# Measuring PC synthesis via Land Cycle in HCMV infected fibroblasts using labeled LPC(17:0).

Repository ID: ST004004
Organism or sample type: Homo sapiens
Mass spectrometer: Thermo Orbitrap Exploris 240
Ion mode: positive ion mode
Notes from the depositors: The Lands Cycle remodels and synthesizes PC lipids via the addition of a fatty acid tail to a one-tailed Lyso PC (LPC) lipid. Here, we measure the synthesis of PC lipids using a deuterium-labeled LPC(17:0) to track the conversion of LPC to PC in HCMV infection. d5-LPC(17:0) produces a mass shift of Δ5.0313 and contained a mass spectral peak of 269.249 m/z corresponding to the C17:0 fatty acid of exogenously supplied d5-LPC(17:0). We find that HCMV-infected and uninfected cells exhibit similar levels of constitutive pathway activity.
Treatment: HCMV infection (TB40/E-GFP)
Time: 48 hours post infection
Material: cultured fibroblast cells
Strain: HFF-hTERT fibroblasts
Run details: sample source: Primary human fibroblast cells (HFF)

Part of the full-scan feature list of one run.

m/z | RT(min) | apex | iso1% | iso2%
441.2977 | 0.04 | 4.3e4 | - | -
513.8428 | 0.13 | 2.7e4 | - | -
203.9906 | 0.96 | 2.7e4 | - | -
763.2185 | 1.32 | 2.4e4 | - | -
282.9050 | 1.61 | 4.9e4 | - | -
350.9825 | 2.24 | 3.7e4 | - | -
513.8424 | 2.24 | 2.8e4 | - | -
513.8426 | 2.62 | 5.0e4 | - | -
350.9825 | 2.62 | 4.3e4 | - | -
204.9869 | 3.03 | 3.0e4 | - | -
278.8931 | 4.04 | 2.6e4 | - | -
350.8925 | 4.05 | 4.9e4 | - | -
836.2379 | 4.25 | 2.7e4 | - | -
295.1903 | 4.27 | 3.6e4 | - | -
249.1849 | 4.32 | 2.7e4 | - | -
763.2182 | 4.42 | 2.7e4 | - | -
718.5315 | 4.44 | 2.4e4 | - | -
704.5154 | 4.46 | 2.6e4 | - | -
327.0781 | 4.50 | 2.7e4 | - | -
760.4632 | 4.50 | 2.7e4 | - | -
720.4107 | 4.51 | 3.0e4 | - | -
357.1472 | 4.51 | 2.7e4 | - | -
236.1726 | 4.53 | 3.5e4 | - | -
804.4893 | 4.54 | 2.8e4 | - | -
309.2060 | 4.55 | 3.6e4 | - | -
424.8969 | 4.58 | 2.6e4 | - | -
521.3269 | 4.58 | 2.5e4 | - | -
892.5425 | 4.60 | 2.5e4 | - | -
848.5155 | 4.61 | 3.2e4 | - | -
276.1957 | 4.63 | 2.5e4 | - | -
418.8799 | 4.65 | 3.5e4 | - | -
468.3894 | 4.65 | 3.3e4 | - | -
399.2507 | 4.65 | 2.5e4 | - | -
371.1628 | 4.66 | 3.3e4 | - | -
527.3196 | 4.66 | 2.8e4 | - | -
414.2640 | 4.69 | 2.6e4 | - | -
278.8931 | 4.70 | 2.6e4 | - | -
203.9906 | 4.74 | 2.4e4 | - | -
573.3584 | 4.75 | 3.5e4 | - | -
573.4405 | 4.75 | 2.5e4 | - | -
529.3322 | 4.76 | 2.4e4 | - | -
617.3849 | 4.77 | 3.0e4 | 67 | -
642.3425 | 4.79 | 3.8e4 | - | -
385.1786 | 4.79 | 2.6e4 | - | -
498.3999 | 4.81 | 5.8e4 | - | -
425.2146 | 4.81 | 5.3e4 | - | -
574.3162 | 4.81 | 4.4e4 | - | -
556.4418 | 4.81 | 4.2e4 | - | -
996.6052 | 4.81 | 2.5e4 | - | -
220.9346 | 4.82 | 3.6e4 | - | -
595.3715 | 4.82 | 3.0e4 | - | -
504.3532 | 4.82 | 2.5e4 | - | -
773.2751 | 4.82 | 2.5e4 | - | -
573.8603 | 4.83 | 3.7e4 | - | -
467.2210 | 4.83 | 2.4e4 | - | -
952.5780 | 4.84 | 3.3e4 | - | -
543.4294 | 4.84 | 2.5e4 | - | -
600.4679 | 4.85 | 3.7e4 | - | -
702.5364 | 4.85 | 3.2e4 | - | -
403.2327 | 4.86 | 6.1e4 | - | -
644.4945 | 4.86 | 3.8e4 | - | -
410.3477 | 4.86 | 3.4e4 | - | -
702.4003 | 4.87 | 4.5e4 | - | -
415.2113 | 4.87 | 2.5e4 | - | -
512.4155 | 4.88 | 3.6e4 | - | -
762.4576 | 4.88 | 3.1e4 | - | -
476.3006 | 4.92 | 3.2e4 | - | -
658.5099 | 4.93 | 4.4e4 | - | -
614.1808 | 4.94 | 2.6e4 | - | -
408.3684 | 4.95 | 2.8e4 | - | -
908.5521 | 4.96 | 2.5e4 | 77 | -
820.5001 | 4.97 | 3.1e4 | 70 | -
531.4075 | 4.98 | 4.2e4 | 49 | -
864.5261 | 4.98 | 3.7e4 | 47 | -
492.3237 | 4.99 | 4.8e4 | - | -
394.3530 | 4.99 | 3.8e4 | - | -
614.4838 | 5.03 | 5.6e4 | 46 | -
527.4348 | 5.03 | 2.7e4 | - | -
497.2790 | 5.04 | 3.7e4 | - | -
512.2642 | 5.04 | 2.6e4 | - | -
430.3890 | 5.05 | 4.8e4 | - | -
672.5262 | 5.08 | 3.0e4 | - | -
420.2188 | 5.08 | 2.5e4 | - | -
438.3788 | 5.09 | 6.1e4 | - | -
519.2609 | 5.09 | 3.0e4 | - | -
617.4664 | 5.09 | 2.7e4 | - | -
571.4607 | 5.09 | 2.7e4 | - | -
359.3715 | 5.09 | 2.5e4 | - | -
732.4469 | 5.11 | 2.6e4 | - | -
602.4465 | 5.11 | 2.5e4 | - | -
251.0468 | 5.12 | 5.8e4 | - | -
514.3948 | 5.12 | 3.2e4 | - | -
671.5321 | 5.13 | 3.9e4 | - | -
490.3163 | 5.13 | 3.0e4 | - | -
586.4523 | 5.14 | 5.4e4 | - | -
551.3710 | 5.14 | 4.6e4 | - | -
359.0286 | 5.14 | 2.6e4 | - | -
420.3192 | 5.14 | 2.5e4 | - | -
628.4993 | 5.15 | 5.2e4 | - | -
513.4152 | 5.15 | 4.0e4 | - | -
398.3347 | 5.16 | 5.1e4 | - | -
217.1071 | 5.18 | 2.8e4 | - | -
429.0887 | 5.19 | 5.9e4 | - | -
297.0824 | 5.19 | 2.7e4 | - | -
420.3323 | 5.19 | 2.5e4 | - | -
836.2389 | 5.20 | 3.4e4 | - | -
203.9906 | 5.20 | 2.5e4 | - | -
584.4729 | 5.21 | 5.5e4 | 32 | -
396.3472 | 5.23 | 2.9e4 | - | -
603.3847 | 5.23 | 2.7e4 | - | -
219.0390 | 5.24 | 3.0e4 | - | -
354.2697 | 5.26 | 3.3e4 | - | -
517.2196 | 5.26 | 2.6e4 | - | -
908.2584 | 5.27 | 3.1e4 | - | -
452.3945 | 5.28 | 5.3e4 | - | -
587.5076 | 5.30 | 2.4e4 | - | -
492.4260 | 5.31 | 3.8e4 | - | -
504.4044 | 5.31 | 3.8e4 | - | -
539.5509 | 5.31 | 2.5e4 | - | -
233.0546 | 5.33 | 2.9e4 | - | -
615.9571 | 5.34 | 2.6e4 | - | -
331.2844 | 5.36 | 3.9e4 | - | -
607.2093 | 5.40 | 2.4e4 | - | -
283.2632 | 5.41 | 4.5e4 | - | -
372.3472 | 5.41 | 3.3e4 | - | -
408.3683 | 5.41 | 2.9e4 | - | -
635.4887 | 5.41 | 2.4e4 | - | -
431.2427 | 5.42 | 2.5e4 | - | -
681.4948 | 5.42 | 2.5e4 | - | -
505.3288 | 5.42 | 2.4e4 | - | -
628.1949 | 5.44 | 4.8e4 | 53 | 27
615.4552 | 5.44 | 3.8e4 | - | -
659.4813 | 5.44 | 3.6e4 | - | -
516.4622 | 5.44 | 2.6e4 | - | -
232.0582 | 5.44 | 2.5e4 | - | -
637.4682 | 5.45 | 4.3e4 | - | -
505.3896 | 5.45 | 2.5e4 | - | -
512.2637 | 5.45 | 2.4e4 | - | -
381.3558 | 5.45 | 2.4e4 | - | -
610.4103 | 5.47 | 2.9e4 | - | -
282.2791 | 5.48 | 5.9e4 | - | -
836.2380 | 5.48 | 3.2e4 | - | -
571.4290 | 5.50 | 4.1e4 | 65 | -
593.4420 | 5.50 | 3.2e4 | - | -
424.8970 | 5.50 | 2.8e4 | - | -
420.3448 | 5.51 | 4.9e4 | - | -
380.3524 | 5.52 | 5.7e4 | - | -
516.3319 | 5.52 | 2.4e4 | - | -
651.5672 | 5.54 | 4.2e4 | - | -
549.4159 | 5.54 | 3.9e4 | - | -
762.5282 | 5.54 | 3.6e4 | - | -
439.4621 | 5.57 | 2.5e4 | - | -
527.4027 | 5.58 | 3.7e4 | - | -
492.4267 | 5.58 | 3.4e4 | 41 | -
602.4468 | 5.58 | 2.6e4 | - | -
356.0702 | 5.59 | 2.5e4 | - | -
812.5886 | 5.61 | 6.2e4 | 48 | -
662.4992 | 5.61 | 3.0e4 | - | -
484.3502 | 5.62 | 4.8e4 | - | -
295.1900 | 5.62 | 4.3e4 | - | -
225.0429 | 5.62 | 3.1e4 | - | -
396.2951 | 5.62 | 2.5e4 | - | -
817.5435 | 5.64 | 4.0e4 | - | -
531.4241 | 5.64 | 3.1e4 | - | -
428.1763 | 5.64 | 3.0e4 | - | -
507.3655 | 5.64 | 2.5e4 | - | -
282.2217 | 5.65 | 3.3e4 | - | -
309.2061 | 5.65 | 3.2e4 | - | -
415.2114 | 5.65 | 3.0e4 | - | -
773.2746 | 5.65 | 2.4e4 | - | -
462.1462 | 5.66 | 4.5e4 | - | -
558.4212 | 5.66 | 3.6e4 | - | -
385.2351 | 5.67 | 3.1e4 | - | -
758.5692 | 5.67 | 2.5e4 | - | -
627.2346 | 5.68 | 3.1e4 | - | -
359.0287 | 5.68 | 2.5e4 | - | -
437.3239 | 5.69 | 5.6e4 | - | -
732.5534 | 5.69 | 5.0e4 | - | -
281.0511 | 5.69 | 3.2e4 | - | -
471.4043 | 5.69 | 2.5e4 | - | -
960.6616 | 5.70 | 4.7e4 | - | -
436.3426 | 5.70 | 4.3e4 | - | -
427.2840 | 5.70 | 3.4e4 | - | -
335.2793 | 5.71 | 3.1e4 | - | -
363.2530 | 5.72 | 6.3e4 | - | -
701.2538 | 5.72 | 5.0e4 | - | -
210.1206 | 5.72 | 2.9e4 | - | -
908.2585 | 5.72 | 2.7e4 | - | -
763.2209 | 5.72 | 2.6e4 | - | -
836.2377 | 5.72 | 2.4e4 | - | -
728.5895 | 5.72 | 2.4e4 | - | -
965.6173 | 5.73 | 4.3e4 | - | -
385.4154 | 5.73 | 3.6e4 | - | -
431.1692 | 5.73 | 3.4e4 | - | -
227.0224 | 5.73 | 2.4e4 | - | -
733.5572 | 5.74 | 3.9e4 | - | -
228.2322 | 5.74 | 3.8e4 | - | -
465.2671 | 5.74 | 2.5e4 | - | -
703.2143 | 5.75 | 6.1e4 | 67 | -
776.5438 | 5.75 | 5.9e4 | - | -
